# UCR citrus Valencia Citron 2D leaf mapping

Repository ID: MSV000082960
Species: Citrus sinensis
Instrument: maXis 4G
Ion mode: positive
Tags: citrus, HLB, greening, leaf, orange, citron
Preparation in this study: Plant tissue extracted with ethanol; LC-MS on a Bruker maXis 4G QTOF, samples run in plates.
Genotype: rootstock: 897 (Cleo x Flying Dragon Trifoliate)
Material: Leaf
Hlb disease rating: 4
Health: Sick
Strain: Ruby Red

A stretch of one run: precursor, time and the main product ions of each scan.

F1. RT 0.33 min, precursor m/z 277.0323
98.9834 | 6; 104.0725 | 12; 116.0682 | 9; 122.0279 | 7; 123.9846 | 6; 139.0365 | 8; 160.0966 | 8; 183.9629 | 8;
192.0476 | 7; 198.9814 | 7; 219.0347 | 7; 229.9806 | 16; 233.0485 | 7; 259.0577 | 11; 262.0917 | 7; 267.0283 | 12;
275.1068 | 7; 277.0342 | 100

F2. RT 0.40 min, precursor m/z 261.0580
85.0263 | 3; 109.0676 | 6; 127.0450 | 5; 142.0551 | 5; 174.0432 | 4; 174.9389 | 4; 186.0655 | 4; 198.0727 | 4;
205.0556 | 4; 214.9582 | 4; 215.0082 | 4; 229.0549 | 4; 243.0511 | 12; 243.0987 | 8; 244.0678 | 4; 247.0108 | 5;
259.0947 | 14; 261.0562 | 100

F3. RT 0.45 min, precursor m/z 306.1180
84.0483 | 17; 113.9495 | 7; 127.0383 | 100; 128.0388 | 11; 129.0646 | 7; 130.0493 | 40; 131.0545 | 8; 157.1002 | 8;
179.0488 | 8; 183.0224 | 7; 189.0088 | 8; 203.0747 | 7; 231.0504 | 10; 238.0369 | 7; 245.0493 | 9; 245.1217 | 7;
257.0756 | 11; 288.0570 | 7

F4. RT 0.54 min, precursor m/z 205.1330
89.9584 | 6; 159.0595 | 6; 159.9744 | 8; 160.0782 | 92; 161.0758 | 19; 162.9980 | 12; 169.0895 | 9; 181.0420 | 7;
181.9516 | 10; 187.0291 | 5; 205.1321 | 100

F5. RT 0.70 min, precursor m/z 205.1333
119.0874 | 7; 126.0836 | 7; 131.0665 | 3; 160.0744 | 67; 161.0792 | 5; 163.0737 | 5; 169.1158 | 3; 182.9633 | 3;
183.0103 | 3; 186.9529 | 4; 190.0355 | 6; 205.1322 | 100

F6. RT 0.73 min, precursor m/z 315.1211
116.0721 | 7; 119.0846 | 10; 146.1737 | 9; 149.0574 | 100; 199.1135 | 9; 218.8921 | 9; 225.9778 | 11; 235.2404 | 17;
246.9740 | 4; 247.0298 | 9; 279.0846 | 6; 283.0358 | 5; 285.0681 | 10; 289.1722 | 9; 291.8824 | 7; 299.1670 | 9

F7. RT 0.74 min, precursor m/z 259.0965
152.9624 | 8; 161.0597 | 11; 176.0918 | 9; 188.9735 | 14; 194.0175 | 10; 201.0257 | 10; 201.0545 | 15; 206.0580 | 11;
213.0533 | 14; 215.1031 | 8; 216.0864 | 10; 217.0510 | 13; 227.0723 | 23; 229.0490 | 28; 231.0619 | 10; 244.0751 | 10;
257.2429 | 9; 259.0931 | 100

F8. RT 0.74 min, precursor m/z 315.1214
95.0831 | 7; 105.0308 | 21; 109.1036 | 9; 112.9309 | 8; 121.0331 | 8; 135.0567 | 8; 145.0458 | 8; 145.9734 | 9;
149.0598 | 100; 150.0611 | 19; 159.1207 | 7; 166.1620 | 8; 181.1932 | 8; 189.0515 | 7; 193.0509 | 8; 281.1135 | 10;
297.1034 | 6; 298.1060 | 7

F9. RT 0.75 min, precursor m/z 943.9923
83.0157 | 10; 126.0635 | 7; 254.8675 | 6; 262.0677 | 11; 323.0668 | 6; 400.1197 | 6; 404.9433 | 6; 409.1179 | 5;
416.1554 | 11; 471.4148 | 7; 494.9485 | 7; 514.9835 | 8; 541.3124 | 8; 604.8669 | 9; 657.9510 | 6; 827.0790 | 8;
835.4915 | 6; 943.9950 | 100

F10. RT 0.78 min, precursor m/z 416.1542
116.0698 | 50; 117.9000 | 13; 118.9624 | 17; 138.9644 | 15; 139.0402 | 57; 148.0082 | 19; 149.0611 | 25; 152.0547 | 13;
171.9754 | 13; 194.0088 | 13; 210.9075 | 12; 253.9822 | 19; 254.1050 | 46; 266.0214 | 12; 290.1597 | 15; 388.0513 | 18;
414.1378 | 22; 416.1601 | 100

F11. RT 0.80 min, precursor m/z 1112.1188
160.0754 | 36; 191.1184 | 100; 192.1229 | 11

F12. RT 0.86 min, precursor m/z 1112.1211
133.0827 | 4; 148.0779 | 16; 160.0741 | 24; 191.1172 | 100; 192.1186 | 27; 308.9173 | 5; 325.1097 | 9; 399.1300 | 6;
557.9827 | 5; 577.7485 | 5; 580.7729 | 5; 617.9108 | 7; 874.2733 | 4; 935.9148 | 5; 953.3248 | 4; 1011.6889 | 5;
1012.8443 | 6

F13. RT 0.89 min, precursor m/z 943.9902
345.0667 | 13; 402.4936 | 7; 502.9574 | 11; 533.7824 | 6; 607.8692 | 6; 627.0010 | 8; 641.3922 | 15; 643.9044 | 7;
657.8641 | 10; 697.6630 | 6; 756.3581 | 10; 772.2608 | 6; 789.6177 | 6; 812.8622 | 13; 825.6387 | 8; 832.8079 | 6;
941.2463 | 6; 943.9902 | 100

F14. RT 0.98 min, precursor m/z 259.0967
116.0676 | 8; 117.8423 | 13; 130.0927 | 11; 176.0764 | 6; 198.0664 | 12; 203.0378 | 10; 205.0475 | 22; 213.0509 | 17;
217.0507 | 7; 226.0635 | 14; 227.0719 | 9; 229.0066 | 7; 229.0473 | 26; 236.9934 | 7; 242.1541 | 6; 243.0937 | 8;
245.9464 | 8; 259.0993 | 100

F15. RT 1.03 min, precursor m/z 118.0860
79.9070 | 16; 118.0869 | 100

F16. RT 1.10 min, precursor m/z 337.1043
83.0484 | 9; 128.9887 | 6; 138.0661 | 7; 156.0387 | 5; 165.0322 | 4; 170.1232 | 4; 197.0166 | 4; 219.0377 | 6;
238.0615 | 7; 245.0814 | 4; 260.9477 | 8; 278.0617 | 4; 290.0028 | 6; 291.0393 | 5; 292.9499 | 5; 337.1026 | 100

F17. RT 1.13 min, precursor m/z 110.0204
77.9987 | 20; 87.0051 | 64; 95.0162 | 14; 96.0086 | 100; 99.0137 | 24; 99.9482 | 10; 100.0226 | 13; 110.0184 | 18

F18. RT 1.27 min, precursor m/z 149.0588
84.9592 | 15; 122.0204 | 6; 125.0012 | 7; 127.0024 | 7; 149.0597 | 100

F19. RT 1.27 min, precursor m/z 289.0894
187.0258 | 4; 188.9630 | 4; 198.0490 | 4; 202.0842 | 6; 211.0127 | 5; 214.0423 | 6; 220.9363 | 7; 230.9806 | 5;
243.0195 | 9; 243.0500 | 25; 251.0507 | 10; 253.1763 | 6; 254.0636 | 7; 256.0984 | 4; 272.0731 | 5; 285.0156 | 14;
286.9728 | 5; 289.0894 | 100

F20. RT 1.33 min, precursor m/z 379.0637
137.0571 | 27; 145.0460 | 26; 147.0442 | 24; 149.0622 | 25; 150.0705 | 23; 151.0358 | 100; 169.0293 | 31; 187.0146 | 23;
220.0881 | 31; 229.0766 | 26; 233.0211 | 88; 289.0792 | 27; 297.9656 | 23; 331.0360 | 24; 333.3805 | 25; 344.2505 | 39;
362.2514 | 52; 368.1333 | 24

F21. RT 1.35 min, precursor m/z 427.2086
115.0876 | 4; 145.0287 | 33; 154.0559 | 6; 177.0554 | 100; 178.0580 | 16; 180.1870 | 4; 265.1619 | 4; 421.7268 | 4;
427.2074 | 54

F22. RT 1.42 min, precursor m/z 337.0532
106.0387 | 2; 116.0622 | 2; 132.9800 | 3; 133.0440 | 3; 145.0540 | 2; 147.0444 | 8; 155.0850 | 2; 177.0568 | 4;
230.2093 | 2; 234.9873 | 2; 241.1296 | 3; 249.0604 | 2; 275.0630 | 3; 303.0338 | 2; 306.0604 | 3; 317.1483 | 2;
335.1225 | 2; 337.0533 | 100

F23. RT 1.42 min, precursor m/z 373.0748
127.0392 | 6; 129.0648 | 7; 145.0262 | 6; 147.0166 | 8; 147.0453 | 100; 148.0482 | 9; 149.0415 | 8; 163.0390 | 55;
164.0434 | 11; 171.0794 | 6; 177.0625 | 8; 179.9624 | 7; 197.1140 | 6; 213.0434 | 8; 229.0582 | 8; 256.1126 | 8;
283.0292 | 6; 371.1676 | 11

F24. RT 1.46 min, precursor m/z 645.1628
105.0332 | 15; 123.0434 | 11; 138.0404 | 4; 265.1578 | 4; 267.0017 | 5; 279.0511 | 5; 292.1124 | 5; 297.0597 | 47;
315.0720 | 27; 322.2306 | 4; 331.0993 | 100; 332.1031 | 21; 415.1037 | 4; 596.1086 | 4

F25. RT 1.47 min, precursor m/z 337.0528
106.0350 | 3; 127.0399 | 2; 145.0441 | 2; 147.0437 | 2; 165.0394 | 2; 177.0537 | 2; 200.0297 | 2; 215.0086 | 2;
234.9952 | 2; 240.0737 | 2; 277.1776 | 2; 285.0231 | 2; 286.0216 | 2; 312.0795 | 2; 316.1201 | 2; 317.1336 | 2;
335.1621 | 2; 337.0534 | 100

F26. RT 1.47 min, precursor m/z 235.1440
81.0685 | 5; 91.0534 | 6; 105.0333 | 5; 106.0414 | 4; 115.0883 | 5; 147.0434 | 100; 148.0495 | 7; 148.9310 | 5;
153.0075 | 4; 169.9434 | 4; 179.0289 | 5; 204.0914 | 4; 218.1210 | 14; 226.9853 | 4; 235.1460 | 65

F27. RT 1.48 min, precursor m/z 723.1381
145.0299 | 9; 177.0534 | 23; 178.0568 | 8; 199.0376 | 12; 233.0287 | 15; 297.0621 | 6; 337.0555 | 25; 338.1365 | 5;
387.0861 | 4; 409.0746 | 100; 410.0723 | 19; 411.0826 | 9; 545.0386 | 5

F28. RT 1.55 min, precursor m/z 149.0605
84.9609 | 7; 117.0312 | 12; 118.0359 | 8; 120.0520 | 7; 122.0171 | 10; 130.0042 | 11; 134.0320 | 4; 136.0458 | 7;
149.0605 | 100

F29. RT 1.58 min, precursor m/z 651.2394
145.0283 | 5; 177.0544 | 61; 178.0583 | 6; 248.1299 | 4; 265.1550 | 100; 266.1578 | 16; 337.0509 | 16; 651.2437 | 12

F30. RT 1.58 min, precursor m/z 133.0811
78.0490 | 15; 91.0529 | 27; 95.0491 | 12; 98.0615 | 14; 105.0366 | 21; 115.0887 | 8; 117.0338 | 19; 117.0678 | 10;
122.0213 | 8; 125.0590 | 10; 133.0824 | 100

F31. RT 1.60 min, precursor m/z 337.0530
87.0446 | 4; 105.0344 | 4; 116.9747 | 4; 128.0448 | 5; 147.0427 | 7; 178.0690 | 4; 187.0276 | 6; 190.9954 | 5;
197.9975 | 5; 215.0257 | 2; 253.1021 | 4; 283.1980 | 4; 299.0183 | 3; 301.0054 | 3; 309.1021 | 3; 327.0150 | 3;
329.0572 | 3; 337.0539 | 100

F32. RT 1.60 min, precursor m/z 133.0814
95.0438 | 18; 115.0845 | 29; 117.0339 | 26; 121.0602 | 17; 121.0838 | 55; 129.0733 | 18; 133.0824 | 100

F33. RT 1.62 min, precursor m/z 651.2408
145.0246 | 7; 152.0711 | 14; 165.0590 | 4; 169.0962 | 30; 177.0543 | 78; 178.0610 | 7; 248.1251 | 5; 265.1556 | 100;
266.1571 | 13; 273.1088 | 5; 337.0527 | 8; 337.1153 | 11; 351.1107 | 6; 362.1147 | 4; 441.1941 | 6; 509.0646 | 4;
651.2413 | 60

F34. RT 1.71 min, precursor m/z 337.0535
127.0242 | 54; 136.0826 | 64; 144.9566 | 56; 174.9691 | 100; 175.0345 | 49; 175.1535 | 56; 177.0547 | 54; 178.0045 | 72;
178.0457 | 54; 178.0732 | 64; 207.0605 | 59; 221.0743 | 59; 243.1090 | 72; 253.0610 | 87; 255.0709 | 46; 278.0574 | 54;
290.8917 | 51; 335.1249 | 79

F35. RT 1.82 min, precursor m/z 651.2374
152.0710 | 29; 153.0762 | 8; 163.0699 | 6; 169.0966 | 36; 177.0519 | 11; 207.0624 | 7; 267.1106 | 6; 271.0905 | 5;
272.1182 | 9; 327.1234 | 8; 337.0673 | 10; 337.1047 | 39; 424.1595 | 7; 441.2009 | 6; 442.1997 | 6; 633.2180 | 6;
647.9748 | 6; 651.2420 | 100

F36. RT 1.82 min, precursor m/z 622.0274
136.0811 | 4; 177.0543 | 4; 243.9380 | 3; 305.0294 | 5; 308.9447 | 3; 312.0472 | 5; 315.1146 | 3; 391.9821 | 3;
413.9857 | 4; 455.9767 | 10; 477.9828 | 4; 483.1015 | 4; 539.9979 | 7; 603.1331 | 3; 619.0709 | 4; 619.1683 | 24;
620.1718 | 14; 622.0281 | 100

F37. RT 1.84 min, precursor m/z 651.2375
116.0614 | 6; 140.8494 | 5; 152.0720 | 20; 163.0354 | 8; 169.0936 | 27; 177.0532 | 16; 203.0661 | 8; 207.0636 | 14;
225.0107 | 11; 251.0692 | 5; 315.1353 | 5; 337.1108 | 13; 338.1043 | 19; 355.1194 | 5; 441.2002 | 6; 501.7773 | 6;
595.1681 | 5; 651.2390 | 100

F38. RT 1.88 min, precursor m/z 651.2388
127.0859 | 14; 152.0668 | 21; 166.0209 | 9; 169.0988 | 34; 170.0833 | 12; 177.0522 | 12; 257.0855 | 9; 264.0890 | 19;
271.0619 | 10; 337.1074 | 29; 338.1013 | 10; 362.1102 | 16; 400.1384 | 16; 441.2034 | 11; 460.2187 | 10; 484.1579 | 11;
536.1200 | 9; 651.2434 | 100

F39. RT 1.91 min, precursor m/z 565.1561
177.0537 | 17; 207.0645 | 15; 208.0677 | 21; 261.9595 | 20; 283.0608 | 27; 284.0701 | 26; 295.0600 | 17; 313.0729 | 57;
314.0807 | 25; 337.0685 | 18; 337.1048 | 29; 338.0627 | 15; 379.0800 | 15; 398.0919 | 19; 415.1052 | 30; 433.1147 | 88;
434.1192 | 20; 565.1509 | 100

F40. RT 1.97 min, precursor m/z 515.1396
163.0422 | 12; 175.0378 | 10; 177.0562 | 18; 187.0391 | 18; 191.0665 | 17; 207.0612 | 13; 217.0484 | 100; 218.0540 | 13;
219.0657 | 19; 245.0377 | 20; 246.0478 | 14; 275.0579 | 10; 293.0663 | 53; 305.0633 | 25; 335.0726 | 31; 353.0872 | 81;
354.0880 | 19; 371.1021 | 10

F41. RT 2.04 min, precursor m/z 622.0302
325.0666 | 12; 337.0675 | 13; 355.0804 | 48; 367.0832 | 39; 379.0805 | 12; 385.0898 | 16; 409.0921 | 30; 421.0923 | 12;
433.0916 | 13; 439.1072 | 17; 451.1083 | 14; 457.1091 | 14; 469.1179 | 13; 487.1247 | 24; 505.1372 | 14; 589.1539 | 12;
607.1658 | 63; 622.0291 | 100

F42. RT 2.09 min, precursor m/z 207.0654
119.0451 | 7; 120.0810 | 34; 128.0515 | 11; 134.0358 | 4; 145.0322 | 6; 146.0609 | 7; 160.0454 | 6; 164.0341 | 9;
164.0522 | 7; 175.0126 | 5; 175.0369 | 61; 178.9942 | 6; 184.0414 | 6; 188.0737 | 16; 189.1279 | 6; 193.0440 | 5;
197.0070 | 5; 207.0668 | 100

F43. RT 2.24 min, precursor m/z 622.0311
115.0851 | 4; 180.0768 | 4; 254.9239 | 5; 267.9402 | 5; 311.2116 | 4; 331.9492 | 6; 343.0782 | 11; 352.9698 | 4;
393.9743 | 9; 411.9795 | 4; 446.1188 | 4; 475.9876 | 4; 477.9841 | 6; 505.1335 | 4; 515.9912 | 5; 540.0097 | 6;
541.0033 | 4; 622.0261 | 100

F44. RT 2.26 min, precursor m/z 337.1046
87.0091 | 4; 91.0540 | 9; 109.0278 | 4; 123.1206 | 6; 127.0424 | 19; 171.0797 | 4; 174.0675 | 5; 174.9643 | 5;
177.0491 | 5; 219.0194 | 4; 231.0559 | 5; 272.0627 | 5; 277.0396 | 5; 290.0721 | 4; 299.0739 | 4; 314.0819 | 5;
317.1218 | 4; 337.1064 | 100

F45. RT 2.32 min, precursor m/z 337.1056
103.0387 | 6; 163.0379 | 4; 201.0758 | 3; 214.8806 | 3; 228.1015 | 5; 231.0464 | 3; 238.9684 | 3; 246.1080 | 3;
257.0392 | 3; 266.0496 | 8; 274.0605 | 3; 279.0684 | 3; 305.0652 | 3; 313.0641 | 4; 314.0840 | 4; 321.1044 | 9;
326.0596 | 22; 337.1065 | 100

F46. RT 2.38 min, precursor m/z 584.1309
207.0676 | 55; 209.0822 | 17; 313.0706 | 44; 345.0329 | 14; 369.0318 | 19; 387.0437 | 23; 388.0448 | 15; 399.0382 | 13;
405.0511 | 14; 415.1054 | 29; 417.0531 | 19; 433.1171 | 15; 437.0870 | 72; 455.0926 | 75; 456.1013 | 17; 518.1185 | 18;
566.1793 | 14; 584.1256 | 100

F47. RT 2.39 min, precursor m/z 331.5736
97.0222 | 9; 105.0359 | 27; 121.1025 | 11; 147.0447 | 10; 149.0569 | 100; 149.0959 | 9; 167.1089 | 14; 177.0499 | 10;
197.0264 | 11; 207.0653 | 31; 211.0837 | 11; 214.0233 | 15; 231.0068 | 10; 310.0051 | 10; 310.0533 | 12; 311.0748 | 10;
314.0632 | 12; 319.0451 | 97

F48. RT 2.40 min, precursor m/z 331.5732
105.0326 | 11; 149.0591 | 100; 151.0384 | 19; 152.0420 | 8; 166.0088 | 9; 207.0656 | 20; 228.0797 | 11; 243.0386 | 10;
247.0883 | 8; 253.0231 | 12; 284.0714 | 9; 287.0673 | 9; 297.0799 | 9; 298.0301 | 12; 313.0976 | 15; 319.0499 | 12;
320.0594 | 15; 322.6701 | 15

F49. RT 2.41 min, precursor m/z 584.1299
207.0563 | 25; 273.0753 | 33; 274.0811 | 26; 287.0588 | 38; 299.0424 | 29; 313.0714 | 71; 337.0697 | 25; 353.1046 | 32;
355.0841 | 27; 387.0387 | 52; 397.0909 | 28; 405.0516 | 44; 433.1140 | 82; 437.0747 | 42; 455.1023 | 52; 518.1237 | 30;
518.6293 | 33; 584.1332 | 100

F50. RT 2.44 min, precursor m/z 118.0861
99.0173 | 10; 118.0864 | 100

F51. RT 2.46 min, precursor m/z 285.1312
98.9728 | 14; 130.0463 | 8; 139.0362 | 15; 151.0987 | 10; 165.0745 | 10; 201.0190 | 4; 207.0187 | 10; 235.0163 | 12;
248.2521 | 7; 252.9993 | 8; 278.9901 | 15; 283.1570 | 8; 285.1295 | 100

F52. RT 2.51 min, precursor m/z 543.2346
147.0439 | 4; 160.0727 | 6; 175.0760 | 7; 177.0533 | 11; 178.0575 | 3; 184.0597 | 3; 205.1299 | 4; 241.1410 | 4;
294.1090 | 4; 308.1295 | 4; 336.1202 | 6; 339.1189 | 3; 395.4731 | 4; 507.4897 | 6; 512.0039 | 3; 519.0120 | 7;
541.2238 | 6; 543.2355 | 100

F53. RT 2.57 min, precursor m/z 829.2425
145.0497 | 7; 147.0647 | 10; 153.0185 | 15; 189.0443 | 6; 231.0456 | 7; 271.0593 | 100; 272.0610 | 15; 273.0749 | 99;
274.0803 | 20; 377.1089 | 5; 433.1123 | 25; 521.1290 | 63; 522.1284 | 10; 667.1852 | 24; 668.1760 | 8; 825.9638 | 26;
826.9701 | 7; 827.2192 | 50

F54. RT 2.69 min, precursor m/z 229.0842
119.0521 | 4; 121.1024 | 3; 131.0506 | 4; 144.0511 | 3; 159.0497 | 3; 175.0387 | 13; 176.0470 | 2; 181.9551 | 4;
183.0804 | 4; 186.9541 | 4; 187.0428 | 13; 187.0699 | 6; 189.0563 | 5; 202.1021 | 2; 212.2304 | 3; 213.0576 | 4;
214.0620 | 4; 229.0858 | 100

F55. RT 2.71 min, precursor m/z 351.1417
85.0277 | 29; 127.0384 | 18; 153.0168 | 24; 237.0285 | 10; 246.0511 | 11; 247.1302 | 80; 248.1299 | 10; 265.1396 | 18;
273.0721 | 14; 310.0681 | 31; 319.0708 | 17; 328.0824 | 85; 329.0360 | 18; 331.2682 | 14; 337.0696 | 11; 340.0935 | 25;
347.0477 | 22; 351.1389 | 100

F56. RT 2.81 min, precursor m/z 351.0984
85.0298 | 20; 97.0264 | 12; 115.0437 | 13; 134.9979 | 12; 203.0167 | 12; 271.0605 | 100; 272.0599 | 26; 293.8218 | 14;
296.2521 | 14; 309.0286 | 16; 327.0125 | 15; 327.0722 | 60; 328.0814 | 21; 330.0863 | 14; 339.0841 | 26; 345.0280 | 56;
345.2973 | 13; 347.0405 | 16

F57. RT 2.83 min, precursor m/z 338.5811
85.0272 | 43; 145.0433 | 48; 151.0059 | 46; 176.0306 | 39; 177.0529 | 54; 178.0613 | 43; 187.1021 | 54; 225.0601 | 59;
228.0335 | 46; 271.0093 | 41; 271.0604 | 100; 272.0543 | 43; 275.0437 | 73; 301.0020 | 46; 305.0797 | 50; 319.0458 | 54;
327.0678 | 37; 336.7346 | 50

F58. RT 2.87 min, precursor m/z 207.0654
91.0525 | 7; 119.0511 | 14; 120.0504 | 5; 132.0191 | 7; 133.0264 | 2; 147.0452 | 23; 148.0307 | 3; 157.0298 | 4;
164.0427 | 4; 175.0379 | 52; 176.0466 | 5; 179.0696 | 3; 207.0675 | 100

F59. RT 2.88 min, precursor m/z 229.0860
109.0271 | 4; 111.0843 | 4; 155.0914 | 7; 159.0439 | 4; 163.9629 | 4; 168.0803 | 5; 170.0650 | 4; 173.0662 | 6;
175.0380 | 17; 176.0392 | 4; 186.9582 | 5; 187.0380 | 5; 189.0516 | 4; 201.0524 | 10; 211.0774 | 5; 213.0623 | 6;
216.0620 | 5; 229.0882 | 100

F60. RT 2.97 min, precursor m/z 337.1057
81.0360 | 7; 143.0002 | 6; 145.0269 | 8; 147.0476 | 5; 177.0578 | 10; 178.0521 | 5; 189.0465 | 5; 201.0365 | 8;
207.0677 | 13; 212.1074 | 6; 214.0097 | 5; 216.1082 | 5; 275.3365 | 6; 316.0526 | 24; 324.9955 | 5; 328.1201 | 7;
329.3441 | 5; 337.1043 | 100

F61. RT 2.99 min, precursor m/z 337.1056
127.0409 | 4; 150.0625 | 4; 177.0547 | 13; 178.0571 | 4; 207.0683 | 9; 207.1084 | 5; 216.9251 | 4; 219.0122 | 4;
224.0245 | 4; 273.0692 | 4; 277.0783 | 5; 297.0191 | 3; 300.0904 | 3; 304.9879 | 5; 317.1890 | 3; 322.0813 | 3;
328.1633 | 4; 337.1044 | 100

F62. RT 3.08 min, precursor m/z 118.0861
117.0695 | 8; 117.1148 | 5; 118.0192 | 12; 118.0845 | 100

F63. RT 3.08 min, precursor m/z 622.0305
207.0685 | 4; 227.9244 | 5; 265.9930 | 3; 267.1448 | 4; 274.9349 | 7; 317.0689 | 18; 318.0690 | 3; 319.0067 | 4;
321.2365 | 4; 329.9648 | 4; 335.0288 | 5; 351.9666 | 5; 352.9914 | 4; 355.1165 | 4; 477.9958 | 5; 489.1699 | 8;
539.9943 | 4; 622.0281 | 100

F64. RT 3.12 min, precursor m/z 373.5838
153.0201 | 40; 154.0228 | 9; 155.0037 | 5; 182.9970 | 5; 185.0167 | 9; 189.0088 | 8; 201.0108 | 8; 203.0251 | 6;
207.0057 | 5; 221.0360 | 5; 243.0141 | 7; 273.0766 | 100; 274.0751 | 11; 275.0907 | 5; 279.0345 | 14; 319.0776 | 9;
353.0733 | 5; 365.0723 | 10

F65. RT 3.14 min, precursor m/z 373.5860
153.0203 | 11; 219.0174 | 7; 261.0322 | 5; 273.0773 | 100; 274.0798 | 7; 275.0850 | 6; 303.0355 | 4; 311.0485 | 10;
317.0847 | 4; 365.0760 | 21; 371.0686 | 4

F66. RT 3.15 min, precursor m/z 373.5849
85.0306 | 27; 129.0600 | 15; 147.0404 | 14; 153.0173 | 96; 203.0218 | 15; 221.0263 | 21; 225.0061 | 19; 237.0309 | 18;
238.0367 | 13; 261.0320 | 31; 273.0763 | 100; 274.0758 | 19; 275.0834 | 19; 280.0452 | 15; 303.0516 | 27; 365.0490 | 14;
365.0805 | 27; 366.0814 | 22

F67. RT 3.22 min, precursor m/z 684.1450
85.0300 | 37; 129.0542 | 43; 201.0513 | 16; 271.0559 | 71; 272.0696 | 23; 273.0740 | 33; 293.0409 | 100; 345.0275 | 29;
347.0970 | 16; 373.1043 | 16; 405.0413 | 20; 471.0435 | 23; 558.0388 | 16; 601.1580 | 26; 665.1780 | 47; 667.1904 | 25;
681.2018 | 22; 682.2628 | 15

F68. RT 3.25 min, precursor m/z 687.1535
176.0668 | 18; 177.0524 | 25; 191.0685 | 24; 203.0745 | 18; 253.0333 | 17; 271.0614 | 24; 273.0637 | 23; 293.0418 | 36;
294.0493 | 28; 331.0978 | 25; 351.1796 | 24; 355.1030 | 18; 387.1370 | 23; 497.1267 | 19; 505.3205 | 17; 589.0791 | 25;
645.1816 | 17; 687.1635 | 100

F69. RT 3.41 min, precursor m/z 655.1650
147.0419 | 5; 180.0644 | 6; 207.0636 | 27; 208.0350 | 5; 287.0575 | 100; 288.0621 | 20; 295.0623 | 5; 323.1598 | 6;
337.1102 | 10; 347.0813 | 10; 351.1019 | 5; 391.0135 | 6; 404.1381 | 5; 561.1266 | 5; 599.2633 | 5; 652.1913 | 5;
653.1486 | 6; 655.1618 | 50

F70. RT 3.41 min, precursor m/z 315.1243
105.0324 | 15; 148.0568 | 8; 149.0589 | 100; 150.0638 | 20; 177.0530 | 8; 209.1022 | 7; 221.0042 | 7; 234.9861 | 6;
239.0287 | 8; 250.9312 | 9; 254.9899 | 4; 258.9836 | 8; 278.0890 | 13; 285.1107 | 8; 291.0785 | 7; 293.9268 | 5;
295.1939 | 8; 306.9951 | 5

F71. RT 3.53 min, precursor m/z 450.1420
153.0162 | 5; 209.0826 | 5; 230.0484 | 9; 257.0889 | 6; 262.0989 | 4; 267.1786 | 5; 270.0781 | 5; 273.0660 | 30;
287.0539 | 6; 287.9922 | 5; 288.0874 | 100; 289.0891 | 25; 359.2383 | 5; 402.4500 | 6; 450.1387 | 35

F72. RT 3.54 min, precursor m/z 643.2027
127.0402 | 15; 137.0602 | 25; 177.0603 | 12; 236.0202 | 10; 277.0396 | 10; 290.0590 | 10; 305.0874 | 45; 306.0877 | 10;
323.0998 | 12; 325.1043 | 19; 337.1026 | 27; 338.1159 | 19; 355.1181 | 21; 355.1413 | 15; 557.1043 | 11; 557.1593 | 53;
558.1711 | 40; 643.1947 | 100

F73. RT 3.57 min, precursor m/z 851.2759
167.0718 | 15; 213.0535 | 18; 287.0924 | 31; 288.0913 | 15; 295.0976 | 14; 305.1047 | 17; 322.0864 | 21; 335.0844 | 16;
353.1010 | 100; 354.1122 | 17; 355.1172 | 15; 367.1229 | 30; 385.1277 | 40; 509.1437 | 21; 515.1531 | 20; 545.1682 | 14;
641.1849 | 21; 807.9836 | 25

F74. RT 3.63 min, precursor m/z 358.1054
85.0294 | 25; 129.0542 | 34; 153.0157 | 54; 161.0568 | 26; 163.0758 | 23; 213.0204 | 16; 237.0326 | 18; 241.0011 | 15;
244.0510 | 19; 253.0579 | 17; 287.0900 | 100; 317.0793 | 39; 326.0095 | 17; 326.0885 | 35; 335.0895 | 95; 336.1076 | 20;
338.0796 | 18; 343.0306 | 28
